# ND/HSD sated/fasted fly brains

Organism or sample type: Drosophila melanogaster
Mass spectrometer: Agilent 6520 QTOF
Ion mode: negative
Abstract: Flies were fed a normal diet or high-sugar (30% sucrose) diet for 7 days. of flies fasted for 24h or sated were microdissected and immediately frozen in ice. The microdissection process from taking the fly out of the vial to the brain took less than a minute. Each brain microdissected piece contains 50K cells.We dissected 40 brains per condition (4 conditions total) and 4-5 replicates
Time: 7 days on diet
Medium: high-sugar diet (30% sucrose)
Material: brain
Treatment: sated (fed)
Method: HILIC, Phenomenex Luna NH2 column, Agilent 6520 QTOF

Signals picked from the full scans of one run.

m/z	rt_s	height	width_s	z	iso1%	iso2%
330.901	1156	1.4e3	7	-	-	-
118.946	1156	8.4e2	5	-	-	-
330.981	1156	8.2e2	10	-	-	-
199.173	1156	6.6e2	12	-	-	-
188.055	1156	6.5e2	9	-	-	-
418.011	1156	6.3e2	16	-	-	-
274.887	1157	1.9e3	7	-	-	-
578.819	1157	1.3e3	13	-	-	-
156.029	1157	1.1e3	9	-	-	-
500.842	1157	9.3e2	19	-	-	-
447.063	1157	6.9e2	7	-	-	-
520.846	1157	6.7e2	37	-	-	-
414.873	1158	1.9e3	17	-	-	-
440.876	1158	1.7e3	35	1	35	-
412.826	1158	1.6e3	18	-	-	-
192.904	1158	1.6e3	32	-	-	-
176.047	1158	1.2e3	18	-	-	-
134.974	1158	9.6e2	9	-	-	-
198.955	1159	2.0e3	12	-	-	-
157.125	1159	1.8e3	23	-	-	-
294.890	1159	1.7e3	22	-	-	-
456.836	1159	1.5e3	14	-	-	-
259.922	1159	1.2e3	20	-	-	-
260.921	1159	1.0e3	17	-	-	-
430.841	1159	9.4e2	18	-	-	-
318.887	1159	9.0e2	18	-	-	-
380.905	1159	8.9e2	8	-	-	-
439.876	1159	8.2e2	17	-	-	-
412.305	1159	6.6e2	13	-	-	-
656.799	1159	6.5e2	27	-	-	-
365.928	1160	1.1e3	12	-	-	-
212.917	1160	9.6e2	22	-	-	-
155.061	1160	7.4e2	11	-	-	-
197.956	1160	6.6e2	6	-	-	-
176.931	1161	1.2e3	22	-	-	-
418.907	1161	8.9e2	10	-	-	-
393.060	1161	7.6e2	11	-	-	-
397.865	1162	1.9e3	15	-	-	-
132.939	1162	1.7e3	21	-	-	-
287.951	1162	1.6e3	11	-	-	-
476.840	1162	1.3e3	16	-	-	-
270.937	1162	1.2e3	8	-	-	-
587.030	1162	8.1e2	8	-	-	-
138.982	1162	7.4e2	18	-	-	-
196.911	1163	1.0e3	12	-	-	-
517.852	1163	9.3e2	26	-	-	-
587.025	1163	8.0e2	8	-	-	-
358.882	1163	7.6e2	40	-	-	-
519.846	1163	7.5e2	15	-	-	-
293.890	1164	1.6e3	15	-	-	-
578.814	1164	1.2e3	11	-	-	-
171.069	1164	8.2e2	6	-	-	-
398.864	1165	1.8e3	18	-	-	-
456.831	1165	1.7e3	17	1	39	-
274.883	1165	1.5e3	14	-	-	-
473.847	1165	1.4e3	18	-	-	-
371.869	1165	7.9e2	21	-	-	-
380.908	1165	6.5e2	7	-	-	-
233.044	1166	6.9e2	18	-	-	-
784.146	1167	1.6e3	10	1	37	-
272.881	1167	1.1e3	10	-	-	-
372.863	1167	7.1e2	10	-	-	-
494.938	1167	6.6e2	13	-	-	-
664.116	1168	2.1e3	9	1	36	-
257.925	1168	1.6e3	20	-	-	-
150.936	1168	1.5e3	67	-	-	-
138.939	1169	1.5e3	22	-	-	-
784.152	1169	1.4e3	12	1	40	-
270.881	1169	1.3e3	29	-	-	-
137.936	1169	9.5e2	17	-	-	-
337.056	1170	9.1e2	7	-	-	-
259.022	1170	8.7e2	8	-	-	-
338.065	1170	6.6e2	8	-	-	-
561.976	1171	1.8e3	7	-	-	-
450.027	1171	7.7e2	8	-	-	-
605.990	1171	7.4e2	8	-	-	-
208.068	1171	7.3e2	14	-	-	-
606.066	1171	6.7e2	13	-	-	-
597.997	1172	1.9e3	8	-	-	-
595.006	1172	1.8e3	7	-	-	-
383.058	1172	1.6e3	10	-	-	-
708.139	1172	1.5e3	6	-	-	-
152.932	1172	1.4e3	15	-	-	-
675.974	1172	1.2e3	6	1	28	-
639.955	1172	1.2e3	7	-	-	-
428.006	1172	1.2e3	7	-	-	-
399.030	1172	1.0e3	7	-	-	-
520.022	1172	8.8e2	6	-	-	-
516.031	1172	8.5e2	4	-	-	-
416.962	1172	6.8e2	9	-	-	-
715.099	1172	6.7e2	6	-	-	-
565.950	1172	6.6e2	7	-	-	-
248.973	1173	2.0e3	30	-	-	-
134.047	1173	1.8e3	8	-	-	-
211.001	1173	1.1e3	6	-	-	-
363.081	1173	8.5e2	5	-	-	-
173.107	1173	8.5e2	41	-	-	-
418.004	1173	7.8e2	12	-	-	-
672.983	1173	6.8e2	6	-	-	-
563.972	1173	6.4e2	6	-	-	-
